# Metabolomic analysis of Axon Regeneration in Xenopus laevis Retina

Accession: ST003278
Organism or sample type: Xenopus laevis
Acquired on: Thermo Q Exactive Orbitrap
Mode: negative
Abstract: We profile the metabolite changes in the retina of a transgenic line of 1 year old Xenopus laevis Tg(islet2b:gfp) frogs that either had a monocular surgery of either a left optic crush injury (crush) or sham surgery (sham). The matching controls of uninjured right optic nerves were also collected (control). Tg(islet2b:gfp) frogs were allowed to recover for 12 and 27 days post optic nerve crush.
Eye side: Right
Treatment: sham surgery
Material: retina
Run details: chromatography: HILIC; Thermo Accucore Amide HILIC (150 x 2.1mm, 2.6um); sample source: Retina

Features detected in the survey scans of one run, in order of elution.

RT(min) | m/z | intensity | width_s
0.24 | 188.861 | 6.0e3 | 6
0.24 | 168.875 | 5.6e3 | 6
0.24 | 100.903 | 5.5e3 | 10
0.24 | 231.829 | 5.3e3 | 8
0.24 | 318.798 | 5.3e3 | 6
0.24 | 233.827 | 5.3e3 | 6
0.24 | 269.746 | 5.1e3 | 10
0.24 | 482.789 | 5.0e3 | 7
0.24 | 317.802 | 4.8e3 | 6
0.24 | 311.169 | 4.6e3 | 8
0.24 | 182.810 | 4.6e3 | 7
0.24 | 247.890 | 4.5e3 | 6
0.24 | 196.892 | 4.4e3 | 7
0.24 | 238.757 | 4.2e3 | 7
0.26 | 80.974 | 2.1e5 | 8
0.26 | 82.971 | 7.9e4 | 7
0.26 | 309.959 | 3.1e4 | 5
0.26 | 98.906 | 1.7e4 | 7
0.26 | 314.729 | 1.4e4 | 9
0.26 | 310.733 | 1.4e4 | 9
0.26 | 180.813 | 1.2e4 | 6
0.26 | 196.947 | 1.2e4 | 7
0.26 | 264.935 | 1.1e4 | 7
0.26 | 174.864 | 1.1e4 | 8
0.26 | 100.904 | 1.0e4 | 7
0.26 | 267.748 | 9.9e3 | 6
0.26 | 171.831 | 9.9e3 | 10
0.26 | 384.936 | 9.5e3 | 5
0.26 | 174.955 | 9.2e3 | 7
0.26 | 127.896 | 8.9e3 | 5
0.26 | 194.924 | 8.9e3 | 6
0.26 | 315.804 | 6.9e3 | 7
0.26 | 110.933 | 6.5e3 | 6
0.26 | 124.954 | 5.8e3 | 7
0.26 | 102.901 | 5.7e3 | 5
0.26 | 452.923 | 5.7e3 | 7
0.26 | 238.932 | 5.3e3 | 6
0.26 | 241.899 | 5.3e3 | 6
0.26 | 200.913 | 5.0e3 | 6
0.26 | 104.953 | 4.8e3 | 6
0.26 | 276.714 | 4.7e3 | 7
0.26 | 224.909 | 4.6e3 | 7
0.26 | 339.200 | 4.4e3 | 7
0.26 | 324.836 | 4.4e3 | 9
0.26 | 348.010 | 4.3e3 | 8
0.26 | 259.766 | 4.2e3 | 5
0.29 | 80.974 | 1.7e5 | 4
0.29 | 158.990 | 1.1e5 | 14
0.29 | 82.953 | 1.6e4 | 6
0.33 | 178.977 | 4.1e4 | 8
0.33 | 352.073 | 1.0e4 | 29
0.40 | 190.928 | 1.2e5 | 4
0.40 | 227.794 | 6.0e4 | 5
0.40 | 232.764 | 5.8e4 | 4
0.40 | 230.766 | 5.7e4 | 3
0.40 | 189.931 | 4.8e4 | 3
0.40 | 123.901 | 4.4e4 | 4
0.40 | 234.761 | 4.0e4 | 4
0.40 | 180.899 | 3.6e4 | 5
0.40 | 164.004 | 3.5e4 | 6
0.40 | 146.938 | 3.0e4 | 5
0.40 | 314.729 | 2.5e4 | 4
0.40 | 255.771 | 1.4e4 | 5
0.40 | 107.993 | 1.3e4 | 4
0.40 | 236.759 | 1.2e4 | 4
0.40 | 179.902 | 1.2e4 | 5
0.40 | 229.791 | 1.2e4 | 5
0.40 | 197.889 | 1.1e4 | 5
0.40 | 258.916 | 1.1e4 | 4
0.40 | 182.896 | 1.1e4 | 3
0.40 | 335.862 | 9.9e3 | 4
0.40 | 158.870 | 9.1e3 | 5
0.40 | 136.909 | 9.0e3 | 6
0.40 | 145.941 | 8.1e3 | 4
0.40 | 188.933 | 8.0e3 | 4
0.40 | 269.746 | 6.9e3 | 5
0.40 | 222.804 | 6.7e3 | 4
0.40 | 325.833 | 6.3e3 | 6
0.40 | 257.919 | 4.9e3 | 8
0.41 | 218.093 | 2.4e5 | 5
0.41 | 164.835 | 7.1e4 | 4
0.41 | 142.896 | 3.1e4 | 7
0.41 | 132.864 | 2.3e4 | 15
0.41 | 253.773 | 1.2e4 | 5
0.41 | 192.928 | 1.1e4 | 4
0.41 | 216.877 | 1.1e4 | 5
0.41 | 336.859 | 1.0e4 | 5
0.41 | 257.768 | 7.3e3 | 5
0.41 | 231.931 | 4.9e3 | 5
0.41 | 132.862 | 4.9e3 | 6
0.43 | 158.990 | 1.0e5 | 5
0.43 | 186.103 | 5.7e4 | 4
0.43 | 168.989 | 5.2e4 | 32
0.43 | 178.880 | 4.9e4 | 3
0.43 | 68.994 | 3.9e4 | 10
0.43 | 173.084 | 3.0e4 | 4
0.43 | 194.988 | 2.5e4 | 12
0.43 | 156.056 | 7.9e3 | 6
0.43 | 296.982 | 5.3e3 | 16
0.43 | 368.084 | 4.9e3 | 12
